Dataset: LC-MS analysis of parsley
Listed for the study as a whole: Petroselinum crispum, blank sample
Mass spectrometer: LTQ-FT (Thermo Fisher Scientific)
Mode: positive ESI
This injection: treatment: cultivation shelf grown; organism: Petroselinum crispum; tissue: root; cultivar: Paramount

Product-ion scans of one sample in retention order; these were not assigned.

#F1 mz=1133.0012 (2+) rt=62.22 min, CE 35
Peak m/z = 1003.599 566.348 1632.834 729.558 1092.479 567.421 548.507 985.603 855.645 388.358 874.628 343.661 532.513 667.834 882.952
int = 100.0 90.5 79.5 66.0 44.8 36.7 36.4 23.9 22.5 19.2 17.7 14.2 10.4 10.3 8.8

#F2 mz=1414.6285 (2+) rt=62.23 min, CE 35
Peak m/z = 1369.965
int = 100.0

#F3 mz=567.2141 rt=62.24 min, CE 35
Peak m/z = 548.300 419.260 401.274 404.293 549.359 473.327 316.198 273.154 274.104 275.214 179.060 437.180 233.074 420.379 402.264 241.159 504.434 520.287
int = 100.0 25.4 23.3 18.8 17.8 15.1 10.6 10.4 10.3 9.9 8.4 4.8 4.4 4.2 4.1 3.6 3.5 3.2

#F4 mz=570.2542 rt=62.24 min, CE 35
Peak m/z = 552.392 551.330 423.289 422.354 404.237 405.297 275.203 477.414 403.429 276.214 407.449 420.913 408.356 181.010 550.146 277.188 274.140 476.382
int = 100.0 44.1 18.4 16.3 13.3 13.3 12.4 12.1 11.3 8.9 8.7 8.4 7.9 7.5 6.7 6.7 6.4 6.1

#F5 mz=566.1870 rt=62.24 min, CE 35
Peak m/z = 548.317 419.256 401.295 404.367 473.320 316.217 275.277 273.157 179.041 274.113 233.011 504.383 520.275 491.285 241.157 215.140 437.073 502.417
int = 100.0 29.6 23.9 19.7 17.4 13.3 11.3 9.2 7.6 7.0 6.4 4.8 4.5 4.5 4.0 4.0 3.7 3.5

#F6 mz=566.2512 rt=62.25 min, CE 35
Peak m/z = 548.329 419.267 401.297 549.314 404.310 473.331 316.304 275.208 274.140 273.165 179.082 402.291 437.063 233.098 241.189 530.304 474.410 162.008
int = 100.0 26.8 23.5 21.6 19.3 13.2 11.0 9.4 9.2 9.1 7.7 6.9 6.0 6.0 4.9 4.5 4.3 4.0

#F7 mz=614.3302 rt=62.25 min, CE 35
Peak m/z = 568.794 570.322 596.438 597.668 582.275 420.460 539.482 538.542 491.792 391.149 542.487 373.043 377.440 564.133 293.021 502.506 555.641 581.543
int = 100.0 80.3 70.3 47.5 45.3 37.8 37.8 35.3 25.7 20.1 18.5 18.4 13.6 11.3 10.3 10.3 10.3 10.3

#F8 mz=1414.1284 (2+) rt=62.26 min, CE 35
Peak m/z = 1270.059 592.912
int = 100.0 37.7

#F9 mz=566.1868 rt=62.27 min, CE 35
Peak m/z = 548.324 419.250 401.250 404.377 473.292 316.290 275.245 273.096 179.083 241.250 233.165 274.091 437.157 504.338 215.059 530.281 502.397 520.309
int = 100.0 29.0 23.7 19.1 16.0 11.9 10.4 9.6 8.7 5.8 5.5 5.0 4.5 3.9 3.7 3.6 3.6 3.1

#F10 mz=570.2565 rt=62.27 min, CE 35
Peak m/z = 552.421 551.448 423.273 477.429 405.345 422.388 421.257 404.312 550.436 403.326 276.161 277.340 278.282 275.210 407.665 524.403 408.317 320.395
int = 100.0 38.2 17.7 17.2 15.0 13.5 10.8 10.3 10.2 9.6 9.3 9.2 8.8 8.3 7.8 7.8 7.2 6.3

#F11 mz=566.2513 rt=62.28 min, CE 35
Peak m/z = 548.325 549.314 401.294 419.294 404.292 473.325 275.197 316.245 274.206 273.136 178.992 402.361 420.285 233.120 474.313 215.078 405.305 241.201
int = 100.0 34.9 24.8 23.9 19.7 13.9 12.0 11.5 11.2 9.8 8.9 8.6 8.4 6.6 5.2 5.1 4.8 4.1

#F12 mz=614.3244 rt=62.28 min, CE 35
Peak m/z = 596.317 376.955 549.422 390.003 539.286 467.106 555.673 284.194 417.460 595.527 375.053 435.060 476.361
int = 100.0 76.1 73.2 43.0 42.9 42.0 30.6 28.9 21.3 18.5 15.7 13.0 11.0

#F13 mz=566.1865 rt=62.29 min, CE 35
Peak m/z = 548.338 419.267 404.246 401.324 473.382 316.226 275.268 273.135 179.060 274.178 233.069 504.289 520.428 491.272 530.366 215.064 318.302 437.060
int = 100.0 26.9 23.1 22.8 16.5 12.0 11.0 8.8 8.7 6.5 6.3 4.6 4.4 4.2 4.2 4.2 3.9 3.3

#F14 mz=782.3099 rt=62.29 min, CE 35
Peak m/z = 653.398 377.165 764.477 525.350 506.202 488.276 274.205 635.370 578.267 277.176 707.430 509.318 359.236 636.383 550.353 491.373 421.435 360.272
int = 100.0 25.9 22.6 19.5 19.4 18.5 8.1 6.2 6.1 6.0 6.0 4.9 3.9 2.8 2.4 2.1 1.9 1.9

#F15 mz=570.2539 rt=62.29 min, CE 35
Peak m/z = 552.426 551.353 405.242 422.307 423.412 403.177 275.145 406.378 404.327 477.355 276.078 408.356 181.066 277.103 550.335 235.148 320.189 534.274
int = 100.0 19.2 12.8 11.3 11.2 9.2 9.2 8.6 7.9 7.3 6.7 6.5 6.5 6.3 4.4 4.1 3.7 3.7

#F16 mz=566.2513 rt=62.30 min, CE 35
Peak m/z = 548.303 549.315 419.242 401.271 404.250 473.292 275.268 316.224 402.326 273.096 274.138 179.017 420.367 233.067 437.026 474.355 405.376 241.188
int = 100.0 38.0 30.7 24.9 22.3 15.8 13.4 12.0 10.9 10.9 9.4 8.6 7.7 7.3 6.2 5.8 5.6 3.9

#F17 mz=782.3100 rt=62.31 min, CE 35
Peak m/z = 653.377 377.195 525.344 764.358 506.292 488.207 274.132 707.273 578.281 277.259 635.503 509.404 359.218 636.431 421.255 550.315 360.178 413.249
int = 100.0 23.6 19.7 18.7 18.1 17.7 7.5 7.4 5.9 5.3 4.9 4.5 3.6 3.4 2.7 2.6 2.3 2.0

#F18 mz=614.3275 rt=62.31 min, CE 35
Peak m/z = 596.345 595.361 581.379 454.088 564.061 538.434 520.413 325.281 457.112 402.316 467.422 537.636 231.074 580.635 535.430 485.200 509.240 483.481
int = 100.0 70.2 45.7 29.6 27.7 21.6 21.5 19.7 19.3 18.2 17.6 17.1 14.1 13.5 11.9 11.9 11.2 10.3

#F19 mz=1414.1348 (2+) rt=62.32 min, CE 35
Peak m/z = 1366.394 918.567
int = 100.0 23.0

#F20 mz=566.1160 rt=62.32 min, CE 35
Peak m/z = 548.314 419.258 401.277 404.275 473.345 316.219 275.248 273.093 179.000 274.175 233.067 504.410 241.187 520.285 437.161 491.311 215.055 530.370
int = 100.0 29.4 24.4 18.3 15.4 11.9 10.9 10.6 6.8 6.8 5.2 4.8 4.3 3.9 3.7 3.6 3.5 3.4

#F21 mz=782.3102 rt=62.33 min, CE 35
Peak m/z = 653.342 377.156 525.328 506.312 488.268 764.503 274.034 578.336 707.384 277.280 635.363 509.408 636.428 421.357 359.112 550.461 360.208 763.886
int = 100.0 21.2 20.3 18.6 13.9 12.5 7.4 6.2 5.5 5.4 4.9 4.7 3.1 3.1 2.8 2.0 1.8 1.5

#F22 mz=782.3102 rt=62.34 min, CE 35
Peak m/z = 653.370 654.355 377.176 506.217 488.249 764.423 525.354 765.378 274.135 507.315 526.391 378.219 489.329 277.213 636.348 635.388 578.287 509.376
int = 100.0 58.2 47.3 32.5 28.6 24.6 24.2 13.9 13.7 10.9 10.9 9.8 9.3 8.9 7.6 6.5 6.3 6.2

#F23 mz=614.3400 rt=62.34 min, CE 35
Peak m/z = 581.367 595.840 401.362 454.254 377.359 307.302 381.033 543.578 555.550 487.660 485.215 321.120 417.215 600.663 542.640 182.156 438.754 483.761
int = 100.0 57.2 29.6 28.9 18.1 17.2 16.7 15.6 15.5 15.3 14.3 13.8 13.7 12.9 11.4 10.4 10.3 10.3

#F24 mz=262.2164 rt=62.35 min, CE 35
Peak m/z = 83.995 206.210 234.232 233.232 136.018 244.280 150.109 96.024 124.119 164.165 122.083 138.069 95.046 108.997 94.037 93.055 178.108 107.128
int = 100.0 85.5 68.7 26.6 22.2 21.4 16.9 15.9 13.7 12.0 10.1 9.0 8.5 7.1 5.1 5.0 4.9 4.7

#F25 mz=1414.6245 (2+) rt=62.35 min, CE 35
Peak m/z = 849.416
int = 100.0

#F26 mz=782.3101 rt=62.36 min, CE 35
Peak m/z = 653.359 377.172 654.445 506.211 488.276 525.357 764.426 765.377 274.096 507.252 277.196 526.330 578.279 489.339 359.170 635.454 378.228 707.357
int = 100.0 35.4 34.0 28.4 24.5 21.0 18.2 10.8 10.0 6.5 6.4 6.1 5.7 5.3 4.9 4.4 4.3 4.1

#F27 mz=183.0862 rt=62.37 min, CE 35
Peak m/z = 164.946 147.049 129.003 141.901 155.167 110.930 68.995 99.085 141.097 82.971 138.970 165.997 159.910
int = 100.0 64.1 8.9 5.3 4.2 3.7 3.3 3.3 2.9 2.1 1.6 1.5 1.1

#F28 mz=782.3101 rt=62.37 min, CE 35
Peak m/z = 654.354 655.402 377.165 765.390 506.356 507.271 378.166 766.409 489.247 526.367 488.315 653.333 525.329 508.228 379.256 274.083 708.301 490.304
int = 100.0 52.9 27.8 23.0 21.8 19.9 17.7 17.0 16.9 16.7 16.6 16.5 10.5 9.9 9.1 8.6 7.2 6.7

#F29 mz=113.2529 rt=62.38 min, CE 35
Peak m/z = 85.001 94.984 70.934 53.039 67.972 69.000 78.982
int = 100.0 48.5 7.8 4.9 4.9 3.8 3.3

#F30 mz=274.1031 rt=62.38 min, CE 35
Peak m/z = 199.045 145.022 134.998 256.244 244.062 228.133 204.023 133.976 218.036 236.912 255.251 238.218 209.004 162.018 157.907 175.181 225.277 136.048
int = 100.0 22.4 7.2 6.4 5.3 5.0 4.5 3.7 3.6 3.3 3.1 3.0 2.9 2.7 2.6 2.5 2.5 2.5

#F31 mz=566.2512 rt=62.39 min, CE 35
Peak m/z = 548.416 401.271 419.230 473.401 404.297 275.163 316.201 273.188 179.085 547.784 274.158 233.108 436.914 504.270 502.383 241.178 214.986 298.265
int = 100.0 31.6 31.0 19.1 18.8 12.6 11.1 9.8 8.5 6.6 6.2 5.4 4.8 4.8 4.7 4.2 3.9 3.8

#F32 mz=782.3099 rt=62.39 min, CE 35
Peak m/z = 653.355 377.189 506.265 654.364 488.303 764.431 525.362 274.153 765.405 277.227 635.485 707.357 509.360 489.327 578.334 359.182 526.442 507.338
int = 100.0 29.0 26.9 23.8 20.0 17.0 16.7 8.2 7.1 6.4 5.4 5.3 5.1 4.6 4.5 4.4 4.2 4.0

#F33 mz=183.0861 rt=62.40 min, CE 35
Peak m/z = 164.963 147.056 128.922 68.911 141.951 110.947 98.908 86.976
int = 100.0 56.5 10.3 3.5 3.2 3.0 3.0 1.2

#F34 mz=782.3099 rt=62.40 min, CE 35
Peak m/z = 654.403 655.383 377.201 653.519 765.394 507.270 378.225 506.240 489.259 488.251 526.382 766.377 525.304 274.143 379.225 708.317 490.411 636.415
int = 100.0 41.5 25.7 24.1 20.6 20.1 20.0 17.0 15.7 14.6 13.8 12.5 9.7 8.4 6.5 6.2 6.0 5.7

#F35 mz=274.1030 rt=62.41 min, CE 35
Peak m/z = 199.085 145.085 255.207 168.951 256.145 129.037 130.075 237.186 238.238 161.191 135.038 147.140 181.076 223.095 189.226 114.999 204.057 140.873
int = 100.0 36.4 14.4 12.8 12.1 8.8 6.3 5.0 4.2 3.9 3.4 3.2 3.2 2.9 2.8 2.8 2.7 2.7

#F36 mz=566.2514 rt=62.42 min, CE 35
Peak m/z = 548.309 419.247 401.283 404.275 473.368 316.211 275.238 179.032 273.163 274.172 233.042 241.212 215.107 318.311 491.288 504.378 530.440 520.460
int = 100.0 26.4 22.5 18.4 15.5 11.3 8.9 8.4 8.3 6.3 4.9 4.2 3.9 3.9 3.8 3.7 3.2 3.2

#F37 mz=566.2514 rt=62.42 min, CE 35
Peak m/z = 549.292 550.389 420.302 402.286 421.349 474.367 405.334 403.335 406.373 475.394 274.220 275.155 276.230 317.311 419.299 404.322 401.267 318.287
int = 100.0 67.8 22.6 21.7 15.2 14.8 13.8 13.6 12.6 11.3 11.2 10.6 8.8 8.5 7.7 6.9 6.7 6.1

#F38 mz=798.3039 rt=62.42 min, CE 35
Peak m/z = 651.376 669.233 576.317 723.427 594.389 780.454 593.492 779.697 722.633 577.375 491.336 705.410 667.330 566.464 548.336 652.483
int = 100.0 67.1 14.5 11.2 8.8 8.4 3.7 2.0 1.9 1.7 1.6 1.5 1.5 1.4 1.2 1.1

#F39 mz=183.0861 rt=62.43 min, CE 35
Peak m/z = 164.969 146.959 129.001 68.947 111.014 98.985 141.894 86.994
int = 100.0 60.4 11.9 3.9 3.6 2.7 2.6 1.4

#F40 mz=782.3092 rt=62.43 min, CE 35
Peak m/z = 654.394 655.459 377.195 653.560 765.474 507.259 506.196 378.213 488.304 489.297 766.424 526.320 525.343 274.222 708.433 379.136 637.436 508.272
int = 100.0 50.9 27.6 25.8 21.3 18.8 16.0 15.8 15.7 13.8 12.0 11.4 10.1 7.0 6.7 6.5 6.1 6.1

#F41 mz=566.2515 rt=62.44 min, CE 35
Peak m/z = 548.333 419.281 401.242 404.337 473.312 273.170 316.222 275.197 178.991 274.120 233.095 215.081 530.402 520.361 437.143 491.366 241.062 504.468
int = 100.0 29.0 21.9 19.0 16.7 10.1 10.1 10.0 9.1 6.9 5.4 4.4 4.1 3.8 3.8 3.7 3.6 2.5

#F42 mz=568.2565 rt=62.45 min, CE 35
Peak m/z = 549.311 550.283 420.306 402.274 405.296 474.306 274.136 275.235 421.280 403.282 317.234 406.316 404.419 475.356 276.200 419.156 178.981 401.399
int = 100.0 43.3 21.1 18.5 13.9 11.6 11.4 10.9 10.4 10.2 9.3 7.3 7.1 6.9 6.4 6.2 6.1 5.4

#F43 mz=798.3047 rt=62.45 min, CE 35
Peak m/z = 651.351 669.498 668.855 576.245 780.397 723.360 594.272 593.472 652.219 705.220 577.386 722.750 491.386 779.595 667.406 566.324 548.359 592.318
int = 100.0 43.8 24.9 12.0 10.6 9.7 7.6 3.7 2.0 2.0 1.7 1.7 1.7 1.6 1.4 1.1 1.1 1.0

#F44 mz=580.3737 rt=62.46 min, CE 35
Peak m/z = 426.348 562.467
int = 100.0 5.3

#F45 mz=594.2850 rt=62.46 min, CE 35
Peak m/z = 447.294 576.479 429.289 404.315 473.374 575.808 464.957 316.238 207.008 558.522 243.021 300.186 532.570 302.297 172.135 273.240 173.016 548.715
int = 100.0 33.3 24.7 8.8 8.8 7.5 6.2 4.9 4.1 3.9 3.8 3.2 3.0 2.8 2.8 2.6 2.6 2.5

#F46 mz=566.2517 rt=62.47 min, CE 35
Peak m/z = 549.329 550.315 420.335 403.286 421.375 406.236 402.217 474.346 405.305 275.151 274.128 318.247 276.243 475.329 317.275 404.277 178.953 419.295
int = 100.0 98.9 26.1 21.6 17.6 17.5 16.7 16.6 15.0 12.5 12.0 9.8 9.6 9.6 8.4 7.8 7.4 6.8

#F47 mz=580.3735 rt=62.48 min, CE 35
Peak m/z = 426.351 562.489
int = 100.0 5.4

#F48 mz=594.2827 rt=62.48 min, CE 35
Peak m/z = 447.433 429.393 576.427 404.334 473.332 316.266 575.714 243.145 302.314 465.139 207.130 566.172 326.370 358.444 273.048 250.171 539.053 491.521
int = 100.0 53.0 45.5 9.2 8.8 6.9 6.5 5.3 5.1 5.1 4.1 3.7 3.6 3.1 3.1 3.0 3.0 2.8

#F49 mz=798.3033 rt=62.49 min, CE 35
Peak m/z = 651.377 669.310 723.374 576.316 780.396 668.421 594.343 593.486 779.647 566.353 577.236 705.478 491.369 652.482 667.473 548.199
int = 100.0 61.2 11.9 10.9 9.3 8.6 8.4 3.6 2.3 2.2 2.0 1.9 1.8 1.7 1.4 1.3

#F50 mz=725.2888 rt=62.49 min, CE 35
Peak m/z = 596.311 449.173 320.140 277.327 431.272 707.323 706.251 233.048 578.425 364.333 387.083 217.050 274.166 595.104 215.183 650.314 303.171 276.715
int = 100.0 85.7 57.6 47.0 34.5 28.1 10.4 9.4 8.6 8.2 7.5 7.1 6.7 6.4 5.5 5.2 4.9 4.9

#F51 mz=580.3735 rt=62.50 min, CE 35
Peak m/z = 426.363 562.571
int = 100.0 4.2

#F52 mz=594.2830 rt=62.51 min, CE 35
Peak m/z = 447.347 429.321 576.370 404.233 207.087 473.404 273.181 519.239 302.155 316.302 418.399 491.404 241.237 577.588 326.340 558.509 344.272 228.256
int = 100.0 44.7 43.5 9.4 6.6 5.3 5.2 4.3 3.2 3.1 3.0 2.7 2.5 2.3 2.3 2.2 2.2 2.2

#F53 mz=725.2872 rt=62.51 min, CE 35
Peak m/z = 449.191 596.381 320.221 277.270 707.371 431.320 706.262 217.122 595.543 233.075 578.305 303.106 364.306 274.203 216.107 215.107 387.328 577.188
int = 100.0 81.8 67.0 53.2 38.7 32.6 20.5 13.1 12.6 11.2 10.7 8.5 8.1 7.8 7.7 7.3 7.1 6.2

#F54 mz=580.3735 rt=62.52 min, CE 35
Peak m/z = 426.354 427.332 562.516 563.542
int = 100.0 22.3 4.5 1.7

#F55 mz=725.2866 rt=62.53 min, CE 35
Peak m/z = 449.193 596.371 277.226 320.104 707.340 431.286 595.360 706.241 217.034 233.091 364.282 303.155 274.200 578.508 215.068 302.159 577.180 387.122
int = 100.0 92.2 69.1 61.4 35.4 34.7 11.8 11.7 11.6 9.9 9.4 8.9 8.6 7.4 7.3 5.4 5.2 5.2

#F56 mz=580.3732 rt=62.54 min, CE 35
Peak m/z = 426.323 427.322 562.449 563.404
int = 100.0 24.1 4.3 2.0

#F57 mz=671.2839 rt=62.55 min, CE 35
Peak m/z = 653.267 635.221 587.337 617.411 361.203 599.483 343.127 569.277 274.107 295.245 237.975
int = 100.0 34.4 18.0 7.3 2.6 2.3 2.0 1.7 1.7 1.2 1.1

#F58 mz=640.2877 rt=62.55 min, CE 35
Peak m/z = 622.396 419.217 401.395 204.117 273.152 621.459 186.058 348.338 493.420 565.366 275.270 511.423 373.379 316.131 302.313 491.993 566.578 604.348
int = 100.0 44.5 37.6 29.6 25.9 23.5 19.2 18.3 18.2 12.9 12.8 10.9 10.5 10.0 9.7 8.3 7.6 7.0

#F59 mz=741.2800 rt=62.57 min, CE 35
Peak m/z = 612.314 594.315 723.423 550.400 378.186 611.198 491.331 722.397 334.246 593.239 259.277 576.455 595.307 364.191 665.282 525.509 352.294
int = 100.0 18.0 8.0 7.1 6.3 5.8 5.2 3.3 3.2 2.5 2.4 1.7 1.7 1.6 1.4 1.1 1.0

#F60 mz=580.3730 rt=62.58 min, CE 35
Peak m/z = 426.322 427.360 562.452 563.409 524.377
int = 100.0 27.9 6.1 3.6 1.2

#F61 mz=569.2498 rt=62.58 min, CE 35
Peak m/z = 551.329 550.265 421.324 404.284 422.257 407.389 403.339 406.230 476.376 275.252 274.250 475.449 440.203 439.095 405.400 277.253 317.339 318.240
int = 100.0 67.6 19.6 19.3 18.0 16.1 13.7 11.4 9.5 9.1 8.6 8.6 8.5 8.5 7.7 7.2 6.7 6.2

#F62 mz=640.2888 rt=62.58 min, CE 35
Peak m/z = 622.339 419.426 401.291 273.212 204.056 348.213 621.338 186.155 493.310 275.275 565.418 302.085 316.275 511.253 418.777 461.376 215.056 241.138
int = 100.0 40.0 27.8 19.1 18.2 16.8 14.4 13.0 13.0 10.7 9.7 8.9 7.6 7.2 6.9 6.1 5.7 5.6

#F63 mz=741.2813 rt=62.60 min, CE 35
Peak m/z = 612.239 594.358 550.389 723.413 491.416 378.194 593.483 259.296 722.331 364.102 577.249 334.328 665.442 595.486 525.301 576.348 352.092
int = 100.0 16.2 6.6 6.5 5.0 4.3 3.9 2.2 2.0 2.0 1.8 1.7 1.4 1.3 1.2 1.1 1.0

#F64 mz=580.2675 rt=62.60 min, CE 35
Peak m/z = 426.339 562.550 433.333 415.283 561.929 404.324 524.529 473.320 316.331
int = 100.0 10.5 3.9 3.6 3.2 2.2 1.8 1.7 1.1

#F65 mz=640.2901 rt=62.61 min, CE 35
Peak m/z = 622.424 419.173 401.420 186.141 275.128 204.130 273.234 348.294 621.387 262.185 493.397 565.466 461.299 302.217 460.287 478.333 479.402 316.390
int = 100.0 61.0 47.7 31.9 26.3 26.0 25.4 24.0 19.8 17.6 17.3 16.4 12.1 11.2 10.1 9.7 8.3 8.3

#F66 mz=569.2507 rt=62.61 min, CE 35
Peak m/z = 550.270 551.391 421.254 403.327 406.286 275.155 404.343 422.362 439.193 475.304 420.440 402.456 276.218 181.101 274.193 407.259 318.335 405.445
int = 100.0 61.1 31.1 21.6 19.5 13.8 13.5 12.1 10.6 9.1 8.5 8.0 8.0 7.8 7.7 7.1 7.1 6.8

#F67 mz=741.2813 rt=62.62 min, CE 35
Peak m/z = 612.278 613.340 594.369 595.309 550.287 491.323 724.382 723.389 378.256 551.282 259.247 334.299 492.311 364.244 379.296 525.415 380.343 577.425
int = 100.0 56.4 16.7 9.0 6.9 5.5 5.5 5.1 5.1 3.7 2.6 2.2 1.9 1.4 1.3 1.2 1.2 1.1

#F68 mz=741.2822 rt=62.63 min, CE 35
Peak m/z = 612.329 594.300 723.431 550.417 491.322 378.218 334.286 593.454 259.164 722.463 364.183 595.293 525.431 665.303
int = 100.0 12.7 7.5 5.8 5.5 5.0 2.9 2.7 2.7 2.1 1.8 1.7 1.2 1.2

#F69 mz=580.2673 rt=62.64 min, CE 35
Peak m/z = 426.348 562.343 433.332 415.285 404.374 473.315 524.570 316.301 193.063 275.158 451.148 518.494 273.051
int = 100.0 25.2 8.8 6.7 4.5 4.3 4.2 1.9 1.7 1.7 1.5 1.2 1.2

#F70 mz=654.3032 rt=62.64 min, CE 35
Peak m/z = 636.466 419.229 401.254 218.102 273.263 200.117 262.247 635.427 362.293 263.289 275.286 316.271 579.535 618.406 578.403 298.328 561.435 271.175
int = 100.0 50.9 39.8 26.3 26.0 24.6 21.0 20.9 19.7 16.4 14.8 13.7 12.2 11.4 8.3 8.1 7.5 7.4

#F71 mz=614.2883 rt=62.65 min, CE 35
Peak m/z = 596.427 595.348 582.336 234.129 467.265 321.241 581.417 216.160 466.329 273.070 564.461 459.184 275.228 241.255 451.494 434.411 452.523 549.443
int = 100.0 83.7 47.7 37.7 37.4 29.7 27.7 24.6 18.8 14.6 13.8 12.5 12.4 11.3 10.8 9.5 8.0 8.0

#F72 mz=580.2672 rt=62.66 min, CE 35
Peak m/z = 426.332 562.472 433.409 415.361 404.368 473.308 524.533 561.809 316.311 192.988 544.437 273.165 275.192 288.167 518.378 491.377 451.073 516.487
int = 100.0 41.8 15.8 12.8 8.0 6.8 6.8 5.3 4.0 3.3 2.4 2.4 2.1 1.9 1.8 1.7 1.6 1.5

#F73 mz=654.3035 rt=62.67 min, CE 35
Peak m/z = 636.394 419.330 401.271 200.063 218.086 273.179 362.296 262.260 275.157 316.287 635.638 263.306 298.261 241.274 618.304 521.318 373.310 396.253
int = 100.0 58.6 37.7 33.0 31.4 26.0 21.6 20.7 19.0 18.1 16.8 9.8 9.7 9.6 9.4 7.9 7.0 6.1

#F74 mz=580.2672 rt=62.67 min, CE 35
Peak m/z = 426.384 562.359 427.352 433.275 563.345 415.302 404.258 524.484 473.347 316.228 193.103 434.357 416.344 275.195 451.166 525.437 288.225 491.361
int = 100.0 43.6 19.0 14.7 13.0 11.4 7.1 6.8 6.0 4.7 3.3 3.2 2.8 2.5 2.4 2.2 2.1 1.9
